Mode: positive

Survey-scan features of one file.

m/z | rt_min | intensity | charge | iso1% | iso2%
161.968 | 0.08 | 3.6e1 | - | - | -
388.837 | 0.13 | 3.5e1 | - | - | -
138.974 | 0.15 | 5.7e1 | - | - | -
385.842 | 0.16 | 5.4e1 | - | - | -
149.933 | 0.17 | 6.2e1 | - | - | -
281.047 | 0.20 | 4.8e1 | - | - | -
381.836 | 0.20 | 4.7e1 | - | - | -
384.838 | 0.21 | 6.4e1 | - | - | -
161.970 | 0.21 | 3.6e1 | - | - | -
341.810 | 0.25 | 4.3e1 | - | - | -
339.817 | 0.25 | 3.9e1 | - | - | -
137.963 | 0.25 | 6.1e1 | - | - | -
343.808 | 0.25 | 3.8e1 | - | - | -
147.931 | 0.26 | 5.5e1 | - | - | -
383.839 | 0.27 | 6.7e1 | - | - | -
146.954 | 0.27 | 3.5e1 | - | - | -
182.964 | 0.28 | 1.1e2 | - | - | -
297.081 | 0.29 | 6.3e1 | - | - | -
147.942 | 0.30 | 8.4e1 | - | - | -
144.962 | 0.33 | 4.1e1 | - | - | -
302.856 | 0.37 | 3.5e1 | - | - | -
142.959 | 0.38 | 4.5e1 | - | - | -
343.816 | 0.39 | 3.5e1 | - | - | -
116.953 | 0.40 | 5.8e1 | - | - | -
339.817 | 0.40 | 3.5e1 | - | - | -
382.837 | 0.43 | 6.8e1 | - | - | -
380.835 | 0.43 | 6.2e1 | - | - | -
384.837 | 0.43 | 5.8e1 | - | - | -
146.955 | 0.43 | 3.6e1 | - | - | -
386.838 | 0.44 | 5.6e1 | - | - | -
182.966 | 0.45 | 1.2e2 | - | - | -
385.841 | 0.45 | 4.5e1 | - | - | -
381.840 | 0.45 | 4.2e1 | - | - | -
185.986 | 0.47 | 4.3e1 | - | - | -
385.835 | 0.48 | 4.6e1 | - | - | -
149.933 | 0.49 | 5.1e1 | - | - | -
154.966 | 0.50 | 9.6e1 | - | - | -
182.963 | 0.52 | 1.2e2 | 1 | 19 | -
388.844 | 0.52 | 3.7e1 | - | - | -
343.807 | 0.52 | 3.5e1 | - | - | -
380.835 | 0.53 | 6.2e1 | - | - | -
223.063 | 0.53 | 4.0e1 | - | - | -
103.963 | 0.53 | 3.6e1 | - | - | -
149.935 | 0.55 | 6.7e1 | - | - | -
281.049 | 0.56 | 6.9e1 | - | - | -
297.080 | 0.57 | 8.6e1 | 1 | 32 | -
138.974 | 0.57 | 5.2e1 | - | - | -
188.975 | 0.57 | 3.6e1 | - | - | -
300.860 | 0.58 | 3.5e1 | - | - | -
100.961 | 0.59 | 3.8e1 | - | - | -
281.052 | 0.60 | 5.2e1 | - | - | -
149.932 | 0.60 | 5.0e1 | - | - | -
382.839 | 0.61 | 6.3e1 | - | - | -
386.839 | 0.62 | 4.7e1 | - | - | -
383.837 | 0.63 | 5.1e1 | - | - | -
161.969 | 0.64 | 3.7e1 | - | - | -
147.947 | 0.65 | 7.4e1 | - | - | -
116.953 | 0.65 | 6.1e1 | - | - | -
142.958 | 0.65 | 4.2e1 | - | - | -
381.839 | 0.65 | 3.6e1 | - | - | -
230.890 | 0.68 | 1.0e2 | - | - | -
318.869 | 0.69 | 1.0e2 | - | - | -
434.847 | 0.69 | 5.7e1 | - | - | -
429.844 | 0.70 | 8.0e1 | - | - | -
418.866 | 0.70 | 6.8e1 | - | - | -
302.892 | 0.70 | 6.5e1 | - | - | -
188.917 | 0.70 | 4.7e1 | - | - | -
557.848 | 0.72 | 1.2e2 | - | - | -
314.916 | 0.72 | 6.5e1 | - | - | -
767.758 | 0.72 | 5.8e1 | - | - | -
779.746 | 0.72 | 5.4e1 | - | - | -
284.922 | 0.72 | 5.3e1 | - | - | -
658.805 | 0.73 | 1.1e2 | - | - | -
446.858 | 0.73 | 1.1e2 | - | - | -
690.784 | 0.73 | 1.1e2 | - | - | -
445.862 | 0.73 | 9.5e1 | - | - | -
255.940 | 0.73 | 8.9e1 | - | - | -
646.792 | 0.73 | 8.5e1 | - | - | -
632.800 | 0.73 | 8.5e1 | - | - | -
698.779 | 0.73 | 7.0e1 | - | - | -
638.794 | 0.73 | 6.7e1 | - | - | -
614.805 | 0.73 | 6.6e1 | - | - | -
747.761 | 0.73 | 6.6e1 | - | - | -
868.716 | 0.73 | 6.5e1 | - | - | -
637.795 | 0.73 | 6.0e1 | - | - | -
826.724 | 0.73 | 5.6e1 | - | - | -
670.803 | 0.74 | 1.4e2 | - | - | -
688.793 | 0.74 | 1.4e2 | - | - | -
575.819 | 0.74 | 1.3e2 | - | - | -
130.967 | 0.74 | 1.2e2 | - | - | -
531.816 | 0.74 | 1.1e2 | - | - | -
689.785 | 0.74 | 1.1e2 | - | - | -
597.800 | 0.74 | 1.1e2 | - | - | -
532.825 | 0.74 | 9.9e1 | - | - | -
783.737 | 0.74 | 9.7e1 | - | - | -
834.735 | 0.74 | 9.4e1 | - | - | -
687.801 | 0.74 | 9.3e1 | - | - | -
541.831 | 0.74 | 9.2e1 | - | - | -
754.750 | 0.74 | 8.8e1 | - | - | -
631.797 | 0.74 | 8.6e1 | - | - | -
772.753 | 0.74 | 8.5e1 | - | - | -
696.772 | 0.74 | 8.1e1 | - | - | -
833.738 | 0.74 | 7.7e1 | - | - | -
216.912 | 0.74 | 7.6e1 | - | - | -
753.759 | 0.74 | 7.2e1 | - | - | -
530.855 | 0.74 | 7.2e1 | - | - | -
763.745 | 0.74 | 7.1e1 | - | - | -
761.752 | 0.74 | 7.0e1 | - | - | -
756.754 | 0.74 | 7.0e1 | - | - | -
590.308 | 0.74 | 6.9e1 | - | - | -
666.779 | 0.74 | 6.4e1 | - | - | -
793.730 | 0.74 | 6.4e1 | - | - | -
820.736 | 0.74 | 6.4e1 | - | - | -
978.685 | 0.74 | 6.3e1 | - | - | -
842.725 | 0.74 | 6.3e1 | - | - | -
720.268 | 0.74 | 6.0e1 | - | - | -
900.711 | 0.74 | 6.0e1 | - | - | -
742.758 | 0.74 | 5.5e1 | - | - | -
581.818 | 0.74 | 5.5e1 | - | - | -
822.732 | 0.74 | 5.2e1 | - | - | -
258.992 | 0.74 | 4.8e1 | - | - | -
544.834 | 0.74 | 1.5e2 | - | - | -
734.743 | 0.74 | 1.5e2 | 1 | 61 | -
576.821 | 0.74 | 1.4e2 | - | - | -
848.717 | 0.74 | 1.4e2 | - | - | -
348.862 | 0.74 | 1.3e2 | - | - | -
653.781 | 0.74 | 1.1e2 | - | - | -
711.766 | 0.74 | 1.1e2 | - | - | -
775.753 | 0.74 | 1.1e2 | 2 | 48 | -
528.852 | 0.74 | 1.1e2 | - | - | -
706.765 | 0.74 | 1.0e2 | - | - | -
776.751 | 0.74 | 9.9e1 | - | - | -
126.992 | 0.74 | 9.6e1 | - | - | -
562.808 | 0.74 | 9.0e1 | - | - | -
492.833 | 0.74 | 8.8e1 | - | - | -
840.726 | 0.74 | 8.6e1 | - | - | -
622.795 | 0.74 | 8.2e1 | - | - | -
816.744 | 0.74 | 7.6e1 | - | - | -
623.802 | 0.74 | 7.3e1 | - | - | -
697.770 | 0.74 | 6.7e1 | - | - | -
769.749 | 0.74 | 6.4e1 | - | - | -
597.294 | 0.74 | 6.1e1 | - | - | -
829.724 | 0.74 | 5.9e1 | - | - | -
589.304 | 0.74 | 5.5e1 | - | - | -
427.898 | 0.74 | 5.5e1 | - | - | -
757.750 | 0.74 | 5.5e1 | - | - | -
907.702 | 0.74 | 5.3e1 | - | - | -
129.037 | 0.75 | 9.9e1 | - | - | -
243.014 | 0.75 | 9.0e1 | - | - | -
215.268 | 0.75 | 8.7e1 | - | - | -
843.709 | 0.75 | 8.1e1 | - | - | -
145.018 | 0.75 | 7.1e1 | - | - | -
428.892 | 0.75 | 6.4e1 | - | - | -
110.317 | 0.76 | 1.5e2 | - | - | -
477.804 | 0.76 | 1.3e2 | - | - | -
426.894 | 0.76 | 1.2e2 | - | - | -
448.829 | 0.76 | 1.1e2 | - | - | -
241.999 | 0.76 | 9.0e1 | - | - | -
232.925 | 0.76 | 8.2e1 | - | - | -
851.686 | 0.76 | 7.4e1 | - | - | -
839.701 | 0.76 | 6.8e1 | - | - | -
548.805 | 0.76 | 6.4e1 | - | - | -
170.067 | 0.76 | 6.0e1 | - | - | -
220.873 | 0.77 | 1.4e2 | - | - | -
201.972 | 0.77 | 1.3e2 | - | - | -
114.989 | 0.77 | 1.3e2 | - | - | -
404.834 | 0.77 | 9.3e1 | - | - | -
657.767 | 0.77 | 8.2e1 | - | - | -
129.980 | 0.77 | 7.6e1 | - | - | -
854.683 | 0.78 | 1.1e2 | - | - | -
692.766 | 0.78 | 8.9e1 | - | - | -
896.670 | 0.79 | 7.0e1 | - | - | -
648.762 | 0.79 | 1.2e2 | - | - | -
954.632 | 0.79 | 1.2e2 | - | - | -
863.664 | 0.79 | 7.5e1 | - | - | -
535.791 | 0.80 | 1.1e2 | - | - | -
1288.491 | 0.80 | 7.3e1 | - | - | -
841.656 | 0.81 | 9.5e1 | - | - | -
1328.464 | 0.81 | 8.0e1 | - | - | -
343.811 | 0.82 | 1.5e2 | - | - | -
231.906 | 0.82 | 1.2e2 | - | - | -
792.634 | 0.83 | 1.4e2 | - | - | -
303.850 | 0.83 | 1.2e2 | - | - | -
388.825 | 0.83 | 1.1e2 | - | - | -
451.809 | 0.83 | 9.8e1 | - | - | -
716.698 | 0.83 | 8.8e1 | - | - | -
570.738 | 0.83 | 8.0e1 | - | - | -
126.998 | 0.84 | 1.1e2 | - | - | -
105.110 | 0.85 | 1.2e2 | - | - | -
120.065 | 0.85 | 8.7e1 | - | - | -
526.817 | 0.85 | 5.3e1 | - | - | -
145.009 | 0.85 | 4.5e1 | - | - | -
469.790 | 0.85 | 4.4e1 | - | - | -
270.202 | 0.85 | 3.9e1 | - | - | -
382.961 | 0.85 | 1.2e2 | - | - | -
483.906 | 0.85 | 9.7e1 | - | - | -
425.862 | 0.85 | 6.4e1 | - | - | -
102.054 | 0.85 | 6.3e1 | - | - | -
186.007 | 0.85 | 4.9e1 | - | - | -
249.036 | 0.86 | 8.6e1 | - | - | -
